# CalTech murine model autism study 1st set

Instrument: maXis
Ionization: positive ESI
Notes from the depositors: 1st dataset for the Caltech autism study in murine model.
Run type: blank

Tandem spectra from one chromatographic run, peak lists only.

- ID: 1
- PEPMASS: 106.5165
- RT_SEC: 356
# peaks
74.9454 [34] / 86.0032 [100]

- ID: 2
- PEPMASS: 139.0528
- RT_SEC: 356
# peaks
79.0218 [62] / 107.0060 [9] / 115.9805 [6] / 116.0049 [100]
116.1469 [6] / 117.0050 [14] / 117.1544 [5] / 125.0115 [99]
126.0130 [9] / 126.9953 [7] / 128.0173 [9] / 128.0400 [7]
129.0124 [6] / 139.0533 [7]

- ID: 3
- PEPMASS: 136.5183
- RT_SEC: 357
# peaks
79.0214 [36] / 86.0052 [14] / 95.0091 [11] / 95.0844 [9]
97.9944 [10] / 105.0243 [9] / 107.0031 [14] / 116.0055 [70]
116.0536 [9] / 117.0066 [10] / 123.9927 [22] / 125.0109 [100]
126.0059 [10]

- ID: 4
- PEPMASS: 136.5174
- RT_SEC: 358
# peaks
79.0218 [30] / 86.0049 [8] / 107.0009 [10] / 116.0059 [100]
117.0071 [8] / 117.9992 [6] / 123.9768 [7] / 124.0189 [9]
124.9725 [12] / 125.0104 [35] / 126.0028 [6]

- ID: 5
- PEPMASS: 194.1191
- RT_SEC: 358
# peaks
98.9878 [11] / 115.0544 [9] / 116.0065 [11] / 133.0845 [6]
135.0439 [24] / 148.9926 [5] / 151.1040 [8] / 167.0246 [14]
170.9567 [20] / 173.1003 [6] / 180.9217 [5] / 185.0006 [13]
189.0113 [11] / 194.1183 [100]

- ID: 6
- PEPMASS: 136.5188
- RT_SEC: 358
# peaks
79.0205 [15] / 114.9848 [12] / 116.0068 [100] / 125.0118 [54]

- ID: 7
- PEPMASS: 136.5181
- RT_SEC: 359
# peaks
79.0210 [25] / 106.9974 [6] / 116.0060 [100] / 123.0667 [5]
123.9901 [8] / 125.0109 [59] / 126.0096 [13]

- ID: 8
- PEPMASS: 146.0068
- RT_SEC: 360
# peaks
104.0112 [4] / 114.9839 [4] / 116.0045 [18] / 117.0058 [5]
119.9755 [4] / 121.9622 [6] / 123.9629 [7] / 123.9902 [30]
125.0101 [20] / 132.9939 [5] / 134.0174 [6] / 134.9195 [3]
137.0031 [11] / 146.0047 [100]

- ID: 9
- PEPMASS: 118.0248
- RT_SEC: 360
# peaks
104.0134 [11] / 113.9642 [20] / 116.0051 [100] / 116.1398 [11]
118.0252 [18]

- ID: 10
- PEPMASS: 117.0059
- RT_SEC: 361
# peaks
106.9973 [100] / 115.0245 [28] / 117.0055 [95]

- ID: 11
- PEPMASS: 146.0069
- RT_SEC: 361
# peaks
79.0211 [5] / 104.0477 [7] / 107.0086 [6] / 113.8566 [4]
115.0250 [4] / 116.0043 [22] / 121.9635 [10] / 122.9953 [6]
123.9931 [10] / 125.0076 [21] / 126.0077 [4] / 136.0220 [4]
137.1207 [4] / 146.0061 [100]

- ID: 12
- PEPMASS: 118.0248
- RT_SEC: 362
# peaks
78.0153 [16] / 99.9879 [17] / 109.0095 [19] / 116.0042 [100]

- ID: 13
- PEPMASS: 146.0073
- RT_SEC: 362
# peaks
79.0213 [5] / 97.9956 [3] / 106.9978 [6] / 114.9840 [4]
116.0047 [17] / 116.9997 [4] / 123.9910 [14] / 125.0104 [15]
126.0318 [3] / 129.0343 [4] / 134.9269 [3] / 137.0052 [9]
137.1095 [4] / 146.0068 [100]

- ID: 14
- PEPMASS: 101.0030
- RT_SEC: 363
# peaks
79.0193 [11] / 86.0240 [10] / 88.0242 [24] / 95.0085 [42]
97.0281 [20] / 101.0032 [100]

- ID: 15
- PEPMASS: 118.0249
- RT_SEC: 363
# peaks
86.0051 [19] / 97.9953 [14] / 106.9873 [14] / 108.8858 [8]
115.0260 [23] / 116.0039 [100]

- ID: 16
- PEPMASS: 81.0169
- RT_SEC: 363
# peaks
79.0180 [7] / 81.0174 [100]

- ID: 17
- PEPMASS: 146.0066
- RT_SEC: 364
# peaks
104.0406 [3] / 114.9850 [6] / 116.0054 [28] / 117.0072 [3]
121.9651 [4] / 122.1294 [3] / 123.9912 [13] / 125.0106 [31]
133.0003 [3] / 136.0010 [5] / 136.9465 [4] / 137.0018 [7]
137.1019 [3] / 146.0070 [100]

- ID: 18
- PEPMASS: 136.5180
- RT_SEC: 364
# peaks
79.0160 [6] / 81.0736 [6] / 106.9426 [6] / 112.0141 [8]
116.0053 [57] / 116.0946 [8] / 119.0364 [7] / 125.0108 [100]
126.0113 [6]

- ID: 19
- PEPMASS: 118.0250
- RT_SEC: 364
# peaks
90.9462 [17] / 95.0073 [21] / 106.8891 [16] / 108.0148 [15]
115.0023 [24] / 116.0064 [100]

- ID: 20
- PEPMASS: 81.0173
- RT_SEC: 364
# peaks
80.0234 [44] / 80.0507 [12] / 81.0174 [100] / 81.0452 [6]

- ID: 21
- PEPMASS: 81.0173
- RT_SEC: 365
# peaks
76.5167 [4] / 79.0551 [3] / 81.0182 [100]

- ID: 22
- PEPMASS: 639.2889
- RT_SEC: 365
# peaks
155.0100 [17] / 202.0855 [7] / 229.0506 [7] / 234.9750 [9]
300.1896 [7] / 311.2573 [27] / 312.2764 [8] / 313.2745 [100]
314.2798 [23] / 324.9574 [6] / 467.2805 [6] / 528.4930 [7]
621.2880 [12] / 639.2908 [19]

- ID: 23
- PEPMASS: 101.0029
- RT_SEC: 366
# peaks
79.0182 [8] / 84.0414 [7] / 84.0787 [15] / 88.0230 [32]
90.9454 [6] / 97.0272 [15] / 98.0292 [7] / 101.0035 [100]

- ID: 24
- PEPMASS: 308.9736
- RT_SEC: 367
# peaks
143.0017 [12] / 152.9430 [18] / 154.9823 [18] / 170.9077 [17]
170.9525 [39] / 188.9688 [30] / 248.9675 [100] / 250.7663 [12]
250.9670 [30] / 266.9822 [26] / 274.0919 [77] / 292.1165 [15]
307.1746 [18] / 307.1927 [18]

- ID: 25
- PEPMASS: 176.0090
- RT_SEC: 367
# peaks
116.0063 [15] / 117.0045 [7] / 125.0115 [21] / 137.0021 [6]
146.0066 [100] / 147.0039 [8] / 155.0125 [5]

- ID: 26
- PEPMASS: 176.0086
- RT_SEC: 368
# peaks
116.0055 [15] / 125.0098 [18] / 137.0032 [11] / 146.0066 [100]
147.0052 [9] / 156.0157 [4]

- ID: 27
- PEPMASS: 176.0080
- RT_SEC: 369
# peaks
116.0046 [14] / 125.0108 [16] / 137.0028 [7] / 146.0071 [100]
147.0078 [12]

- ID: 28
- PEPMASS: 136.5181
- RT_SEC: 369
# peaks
79.0192 [15] / 106.0813 [7] / 116.0059 [100] / 117.0053 [12]
123.9942 [7] / 124.9767 [4] / 125.0102 [74] / 126.0047 [5]

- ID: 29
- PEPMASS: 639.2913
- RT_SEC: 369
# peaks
155.0098 [20] / 211.0352 [9] / 247.0601 [19] / 283.2669 [9]
311.2576 [14] / 313.2721 [100] / 314.2738 [21] / 381.3808 [9]
407.3074 [9] / 408.2981 [15] / 508.2720 [8] / 528.4887 [8]
621.2755 [13] / 637.2909 [9]

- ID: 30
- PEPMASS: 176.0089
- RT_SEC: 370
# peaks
116.0063 [17] / 117.0030 [5] / 125.0102 [22] / 137.0029 [7]
146.0061 [100] / 147.0044 [17]

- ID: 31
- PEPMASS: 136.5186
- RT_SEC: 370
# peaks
79.0214 [26] / 95.0127 [14] / 108.0913 [6] / 116.0057 [54]
117.0062 [4] / 125.0101 [100] / 125.1494 [7] / 134.0172 [7]

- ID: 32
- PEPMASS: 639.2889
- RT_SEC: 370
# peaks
154.9833 [10] / 155.0097 [19] / 173.0247 [8] / 208.0681 [7]
229.0390 [10] / 309.0139 [9] / 311.2636 [15] / 313.2730 [100]
314.2745 [17] / 442.9059 [10] / 566.9813 [7] / 621.2756 [14]
637.2639 [7] / 639.2902 [8]

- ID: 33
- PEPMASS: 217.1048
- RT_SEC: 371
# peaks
81.0690 [13] / 83.0839 [12] / 91.0565 [13] / 105.0418 [9]
106.9910 [8] / 127.0627 [12] / 134.0102 [14] / 137.9975 [13]
146.0139 [15] / 150.9647 [9] / 167.0379 [10] / 174.1886 [10]
178.0001 [16] / 217.1046 [100]

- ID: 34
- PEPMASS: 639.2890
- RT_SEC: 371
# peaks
109.0987 [8] / 155.0119 [10] / 211.0354 [7] / 229.0511 [17]
309.0199 [7] / 311.2565 [18] / 311.7005 [7] / 313.1419 [7]
313.2739 [100] / 314.2792 [17] / 350.0302 [15] / 545.2205 [7]
612.6309 [7] / 637.0755 [8]

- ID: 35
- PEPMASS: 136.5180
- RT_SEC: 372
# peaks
79.0203 [5] / 95.0161 [9] / 95.0844 [8] / 97.9938 [8]
104.0157 [8] / 116.0056 [57] / 117.0038 [20] / 120.0417 [7]
123.9910 [18] / 125.0085 [100] / 128.0139 [7] / 134.9714 [7]

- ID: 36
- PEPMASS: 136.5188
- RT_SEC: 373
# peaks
79.0214 [24] / 86.0101 [8] / 95.0117 [9] / 107.0109 [7]
108.0016 [7] / 109.1023 [5] / 116.0052 [100] / 117.0043 [10]
117.0290 [9] / 118.9721 [7] / 125.0095 [63] / 126.0048 [8]

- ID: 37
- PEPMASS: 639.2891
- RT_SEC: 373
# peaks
85.1020 [12] / 87.0509 [12] / 234.9865 [13] / 278.1977 [13]
311.2577 [22] / 312.2640 [15] / 313.2733 [100] / 314.2807 [30]
342.3228 [13] / 436.1086 [14] / 449.2586 [17] / 574.1941 [13]
637.2604 [15] / 639.2897 [26]

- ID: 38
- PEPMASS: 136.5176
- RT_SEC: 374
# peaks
79.0212 [7] / 90.9453 [5] / 95.0206 [9] / 106.9833 [7]
106.9986 [5] / 108.9929 [6] / 116.0045 [77] / 116.1125 [8]
117.0003 [4] / 125.0100 [100] / 126.0061 [6]

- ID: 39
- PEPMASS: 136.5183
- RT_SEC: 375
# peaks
79.0219 [7] / 86.0043 [13] / 112.9595 [8] / 116.0058 [100]
123.9897 [9] / 124.9330 [6] / 125.0117 [63]

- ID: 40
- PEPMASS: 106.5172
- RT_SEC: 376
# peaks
105.4933 [100] / 106.9072 [36]

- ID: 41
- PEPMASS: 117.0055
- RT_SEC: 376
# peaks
95.0079 [35] / 96.0098 [37] / 98.9771 [40] / 106.9929 [40]
117.0049 [100]

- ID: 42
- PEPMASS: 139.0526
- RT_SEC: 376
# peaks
79.0203 [76] / 86.0065 [6] / 96.9954 [6] / 106.0008 [12]
106.9986 [6] / 109.0213 [7] / 116.0054 [100] / 116.9747 [14]
117.0044 [22] / 121.9761 [6] / 125.0109 [98] / 127.0042 [10]
131.9432 [6] / 135.0243 [7]

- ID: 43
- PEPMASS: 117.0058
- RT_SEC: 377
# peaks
79.0234 [28] / 88.9529 [32] / 115.0040 [38] / 117.0042 [100]

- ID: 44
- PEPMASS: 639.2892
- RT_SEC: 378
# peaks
101.0033 [7] / 155.0114 [8] / 160.0982 [6] / 200.1434 [8]
229.0499 [21] / 233.1328 [6] / 311.2552 [25] / 313.2752 [100]
313.3416 [7] / 314.2791 [15] / 315.2780 [7] / 476.8972 [7]
562.8585 [7] / 619.4128 [9]

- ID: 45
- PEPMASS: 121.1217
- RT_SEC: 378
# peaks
79.0198 [72] / 79.0758 [31] / 86.0130 [26] / 87.0035 [47]
89.0065 [18] / 95.0046 [25] / 103.1094 [37] / 104.0115 [28]
109.0201 [30] / 110.0409 [19] / 116.0229 [18] / 118.0239 [18]
118.0678 [17] / 121.1208 [100]

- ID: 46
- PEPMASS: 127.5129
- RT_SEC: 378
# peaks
97.9925 [22] / 113.9384 [13] / 116.0053 [95] / 116.0369 [11]
116.0584 [10] / 116.9091 [9] / 116.9586 [14] / 117.0056 [100]
123.0091 [9] / 123.9870 [20] / 125.0092 [69] / 126.0088 [19]

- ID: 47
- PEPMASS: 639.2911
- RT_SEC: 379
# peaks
155.0075 [7] / 158.1443 [7] / 173.0104 [7] / 195.8315 [6]
247.0563 [7] / 311.2531 [17] / 313.2724 [100] / 314.2769 [24]
315.2886 [7] / 410.2935 [8] / 447.2371 [6] / 467.2788 [8]
603.2744 [7] / 639.2956 [12]

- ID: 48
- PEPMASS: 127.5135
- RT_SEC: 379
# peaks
74.9509 [5] / 100.0889 [8] / 104.9984 [4] / 107.9992 [15]
108.9572 [6] / 114.9965 [9] / 116.0051 [85] / 116.1571 [9]
117.0074 [85] / 117.9732 [11] / 117.9992 [9] / 120.8427 [8]
123.9898 [19] / 125.0114 [100]

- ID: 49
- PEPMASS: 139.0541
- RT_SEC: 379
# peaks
79.0214 [95] / 97.9945 [6] / 98.9922 [6] / 107.0003 [14]
107.9929 [8] / 115.9525 [8] / 116.0060 [100] / 117.0052 [23]
119.9999 [5] / 121.0457 [7] / 125.0097 [91] / 126.9948 [7]
129.0128 [7]

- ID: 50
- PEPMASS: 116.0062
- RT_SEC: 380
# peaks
87.9287 [12] / 95.0084 [16] / 98.0644 [16] / 105.0046 [21]
116.0059 [100]

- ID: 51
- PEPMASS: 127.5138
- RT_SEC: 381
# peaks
79.0234 [6] / 107.0019 [18] / 109.0290 [7] / 113.9641 [5]
116.0057 [100] / 117.0050 [33] / 123.9972 [7] / 125.0111 [45]

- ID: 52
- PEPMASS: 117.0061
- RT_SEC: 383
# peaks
88.0764 [31] / 95.0044 [37] / 104.0125 [42] / 105.9984 [46]
106.9985 [100] / 115.0243 [76] / 117.0059 [70]

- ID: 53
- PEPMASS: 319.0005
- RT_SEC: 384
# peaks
120.9787 [7] / 132.9857 [7] / 160.0671 [8] / 165.0897 [14]
180.9823 [72] / 182.9930 [8] / 198.9936 [28] / 225.9612 [8]
227.0234 [9] / 240.9866 [100] / 250.8892 [11] / 259.0009 [45]
260.9916 [11] / 266.1793 [10]

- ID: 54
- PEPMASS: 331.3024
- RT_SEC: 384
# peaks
134.9822 [12] / 143.0368 [9] / 176.9550 [9] / 194.9819 [16]
195.0179 [9] / 212.9940 [7] / 237.0215 [19] / 239.0539 [9]
239.2312 [8] / 273.0963 [8] / 285.8835 [7] / 301.6989 [11]
309.1302 [8] / 331.3047 [100]

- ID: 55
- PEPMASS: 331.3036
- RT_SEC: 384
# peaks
77.0036 [14] / 79.0225 [12] / 95.0166 [15] / 129.0806 [12]
147.0862 [16] / 179.0108 [14] / 194.9662 [18] / 218.0330 [15]
252.1288 [12] / 255.0099 [13] / 272.9998 [18] / 314.0896 [24]
329.1798 [15] / 331.3024 [100]

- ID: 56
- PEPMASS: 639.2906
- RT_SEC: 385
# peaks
155.0078 [17] / 270.0143 [7] / 270.9194 [7] / 311.2011 [9]
311.2564 [21] / 312.2805 [6] / 313.2739 [100] / 314.2712 [13]
407.2980 [7] / 427.2413 [9] / 434.2018 [7] / 632.3439 [6]
636.3939 [9] / 637.0856 [6]

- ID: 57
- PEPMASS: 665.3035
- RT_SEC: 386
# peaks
173.0182 [7] / 229.0443 [7] / 247.0547 [7] / 277.2213 [8]
294.2808 [5] / 319.2286 [5] / 337.2779 [8] / 339.2892 [100]
340.2955 [18] / 341.2933 [13] / 356.2140 [8] / 576.9244 [6]
647.2988 [11] / 663.2864 [11]

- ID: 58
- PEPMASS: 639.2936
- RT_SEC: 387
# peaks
96.0932 [5] / 120.0816 [5] / 155.0112 [6] / 161.0103 [5]
247.0637 [6] / 309.9701 [5] / 311.2604 [22] / 311.2985 [5]
313.2759 [100] / 314.1975 [5] / 338.2906 [6] / 395.4815 [5]
449.2642 [6] / 559.3417 [5]

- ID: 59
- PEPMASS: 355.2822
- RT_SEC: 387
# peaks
118.0385 [8] / 131.0922 [9] / 135.1188 [10] / 216.0297 [7]
221.0334 [8] / 221.1621 [11] / 222.0528 [7] / 233.0702 [7]
251.2846 [10] / 264.1536 [8] / 296.2551 [11] / 326.1698 [13]
330.9799 [7] / 355.2802 [100]

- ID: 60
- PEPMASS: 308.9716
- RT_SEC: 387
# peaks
101.0010 [28] / 121.0270 [29] / 136.9130 [18] / 144.0668 [21]
152.9459 [19] / 170.9541 [40] / 188.9745 [23] / 230.9545 [19]
232.9609 [29] / 248.9653 [100] / 250.9654 [31] / 266.9847 [19]
292.1083 [22] / 307.1872 [21]

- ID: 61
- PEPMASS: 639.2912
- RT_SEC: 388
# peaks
95.0856 [11] / 155.0133 [10] / 171.0130 [11] / 229.0457 [10]
247.0520 [15] / 309.1902 [10] / 311.2533 [20] / 313.2061 [10]
313.2763 [100] / 314.2761 [20] / 451.4708 [11] / 567.3422 [11]
573.1440 [10] / 622.2764 [10]

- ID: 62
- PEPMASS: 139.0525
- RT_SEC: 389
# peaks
79.0213 [85] / 80.0245 [8] / 95.0884 [6] / 105.0127 [6]
106.8531 [7] / 116.0061 [98] / 116.0959 [11] / 117.0024 [10]
125.0112 [100] / 126.0042 [14] / 127.0052 [7] / 128.0036 [6]
128.0312 [7] / 136.0009 [6]

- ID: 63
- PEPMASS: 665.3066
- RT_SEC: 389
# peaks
207.1153 [11] / 229.0499 [18] / 234.9738 [14] / 304.9410 [12]
337.2851 [19] / 339.2872 [100] / 340.2897 [43] / 342.9105 [11]
474.1248 [14] / 647.2887 [33] / 657.1202 [15] / 663.2875 [12]
663.4636 [14] / 665.3133 [27]

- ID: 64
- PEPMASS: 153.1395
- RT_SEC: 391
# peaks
79.0187 [8] / 90.9030 [7] / 153.1378 [100]

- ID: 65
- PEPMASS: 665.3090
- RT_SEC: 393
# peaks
141.1310 [6] / 155.0126 [13] / 175.0180 [7] / 220.0538 [7]
229.0370 [7] / 229.0631 [6] / 313.2811 [6] / 337.2797 [12]
339.2897 [100] / 340.2886 [10] / 341.2963 [6] / 370.0076 [6]
608.4344 [6] / 661.8411 [7]

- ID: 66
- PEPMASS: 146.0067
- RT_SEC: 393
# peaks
79.0235 [5] / 95.0054 [5] / 103.0521 [5] / 116.0055 [16]
121.9677 [18] / 123.9956 [12] / 125.0102 [22] / 125.1462 [6]
126.0059 [5] / 132.9782 [6] / 135.0213 [6] / 137.0720 [6]
140.9915 [5] / 146.0062 [100]

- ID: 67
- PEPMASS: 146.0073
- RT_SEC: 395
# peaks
79.0221 [19] / 84.9588 [6] / 98.0174 [7] / 107.0014 [6]
116.0038 [28] / 119.9793 [9] / 121.9647 [13] / 123.9611 [7]
123.9925 [33] / 125.0099 [22] / 126.0103 [8] / 129.0058 [7]
129.0679 [8] / 146.0055 [100]

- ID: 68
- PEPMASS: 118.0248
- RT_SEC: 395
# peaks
78.0142 [15] / 114.9828 [16] / 116.0055 [100] / 116.0998 [8]

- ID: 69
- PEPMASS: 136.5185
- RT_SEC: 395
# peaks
79.0201 [12] / 86.0033 [15] / 105.0021 [19] / 106.9942 [16]
116.0070 [100] / 117.0042 [33] / 123.9893 [12] / 124.9921 [15]
125.0194 [19] / 134.0136 [17] / 134.9221 [16]

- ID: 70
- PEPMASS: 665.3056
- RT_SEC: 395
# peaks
95.0867 [11] / 155.0116 [11] / 156.0174 [12] / 166.0909 [11]
211.0376 [17] / 229.0420 [18] / 234.9798 [17] / 337.2685 [28]
339.2910 [100] / 340.2921 [56] / 511.3091 [11] / 565.3538 [13]
647.2903 [24] / 665.2975 [22]

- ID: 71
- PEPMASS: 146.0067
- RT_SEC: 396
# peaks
116.0046 [33] / 117.0048 [5] / 121.9645 [9] / 123.9904 [10]
125.0110 [30] / 126.0079 [11] / 132.0178 [5] / 135.1638 [2]
136.0047 [5] / 137.0044 [6] / 146.0076 [100]

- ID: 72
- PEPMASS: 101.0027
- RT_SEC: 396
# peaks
79.0166 [11] / 84.0806 [15] / 88.0234 [75] / 88.8884 [5]
97.0278 [27] / 99.0039 [16] / 101.0030 [100]

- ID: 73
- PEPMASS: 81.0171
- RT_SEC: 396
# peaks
76.5139 [4] / 79.0179 [6] / 81.0166 [100]

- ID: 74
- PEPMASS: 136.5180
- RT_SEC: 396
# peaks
79.0191 [12] / 95.0079 [19] / 101.9540 [11] / 116.0061 [100]
117.0086 [11] / 117.9586 [13] / 118.9489 [15] / 123.9917 [58]
125.0092 [40] / 126.0180 [18]

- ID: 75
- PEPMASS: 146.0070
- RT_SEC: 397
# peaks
85.0420 [4] / 106.9957 [5] / 114.9873 [10] / 116.0043 [45]
116.1006 [4] / 117.0069 [5] / 121.9644 [12] / 122.9707 [6]
123.9626 [9] / 123.9930 [5] / 125.0075 [4] / 138.0010 [6]
138.9920 [5] / 146.0074 [100]

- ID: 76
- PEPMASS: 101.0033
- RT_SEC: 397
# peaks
79.0206 [14] / 84.0791 [24] / 88.0223 [7] / 97.0037 [7]
97.0279 [35] / 97.1187 [3] / 101.0028 [100]

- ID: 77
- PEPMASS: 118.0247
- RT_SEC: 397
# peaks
76.0302 [20] / 99.0827 [18] / 106.9929 [18] / 116.0045 [100]

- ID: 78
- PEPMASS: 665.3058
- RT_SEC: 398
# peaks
109.0988 [6] / 155.0064 [7] / 337.2804 [21] / 338.2791 [8]
339.2905 [100] / 340.2978 [12] / 355.2877 [7] / 493.2848 [8]
511.2773 [6] / 582.9222 [7] / 647.2827 [7] / 662.2827 [10]
662.3633 [7] / 665.3046 [14]

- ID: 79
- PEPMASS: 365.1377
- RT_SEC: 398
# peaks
77.0365 [13] / 111.1162 [14] / 142.9987 [11] / 160.0624 [9]
175.0333 [16] / 285.0808 [10] / 303.0836 [9] / 303.2687 [13]
307.0928 [11] / 308.9408 [10] / 315.9680 [11] / 347.1255 [10]
354.1675 [10] / 365.1345 [100]

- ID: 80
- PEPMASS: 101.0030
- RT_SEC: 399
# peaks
74.9651 [6] / 79.0165 [16] / 84.0693 [13] / 84.0789 [14]
88.0231 [30] / 97.0284 [58] / 101.0033 [100]

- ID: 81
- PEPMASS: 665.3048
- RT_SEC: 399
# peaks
155.0110 [29] / 240.9212 [9] / 265.2531 [14] / 309.0188 [12]
337.2737 [43] / 338.2699 [8] / 339.2901 [100] / 340.2896 [20]
475.2869 [8] / 491.2938 [8] / 648.2934 [8] / 662.2769 [10]
663.4523 [13] / 665.2979 [10]

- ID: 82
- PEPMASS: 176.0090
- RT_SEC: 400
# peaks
111.1167 [6] / 116.0093 [5] / 125.0094 [26] / 137.0065 [6]
146.0072 [100] / 147.0050 [6]

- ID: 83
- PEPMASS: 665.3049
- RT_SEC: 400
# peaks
93.0751 [6] / 136.0752 [5] / 155.0086 [12] / 171.1379 [5]
195.0045 [7] / 211.0302 [4] / 247.0574 [12] / 269.0422 [6]
309.0130 [6] / 337.2748 [18] / 339.2903 [100] / 340.2902 [20]
383.0620 [7] / 665.3090 [15]

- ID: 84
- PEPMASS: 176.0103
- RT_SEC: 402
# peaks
106.9975 [5] / 116.0056 [25] / 121.0968 [6] / 125.0095 [14]
130.9981 [7] / 134.0713 [8] / 145.9704 [6] / 146.0078 [100]
147.0040 [14] / 153.9393 [6] / 155.0140 [9] / 164.0209 [8]

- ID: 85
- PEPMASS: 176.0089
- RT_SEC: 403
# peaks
81.0692 [7] / 92.9433 [5] / 97.1046 [9] / 116.0027 [8]
125.0133 [25] / 137.0070 [8] / 146.0058 [100] / 147.0049 [16]
156.0091 [11] / 159.0917 [8] / 167.0286 [6]

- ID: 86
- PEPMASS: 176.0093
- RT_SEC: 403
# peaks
116.0073 [17] / 125.0117 [24] / 146.0079 [100] / 147.0051 [25]
167.0323 [7]

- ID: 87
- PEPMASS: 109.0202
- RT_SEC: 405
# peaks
86.0052 [30] / 86.9926 [55] / 87.0088 [33] / 92.0561 [28]
95.0114 [33] / 96.0090 [100] / 98.0136 [34] / 107.0198 [24]

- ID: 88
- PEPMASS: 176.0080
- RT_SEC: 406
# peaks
116.0043 [12] / 125.0123 [16] / 135.0071 [8] / 137.0002 [24]
146.0071 [100] / 147.0073 [18] / 147.0521 [10] / 151.9427 [7]
155.9834 [12] / 157.1214 [13] / 158.0244 [8] / 159.0958 [10]
162.0719 [8] / 173.0950 [10]

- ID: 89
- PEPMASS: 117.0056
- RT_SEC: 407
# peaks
78.0129 [60] / 95.0126 [51] / 101.0220 [49] / 101.0556 [49]
107.0178 [100] / 117.0064 [62]

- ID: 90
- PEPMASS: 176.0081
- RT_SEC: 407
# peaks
116.0100 [21] / 121.0990 [14] / 125.0062 [23] / 126.0067 [12]
136.9991 [11] / 137.0905 [13] / 137.9924 [5] / 146.0083 [100]
147.0054 [43] / 155.0124 [28] / 160.0038 [13] / 167.9622 [10]
176.0087 [10]

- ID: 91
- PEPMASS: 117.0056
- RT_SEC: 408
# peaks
92.9488 [11] / 102.9505 [14] / 106.0036 [18] / 107.0011 [60]
108.9945 [17] / 114.9972 [14] / 117.0062 [100]
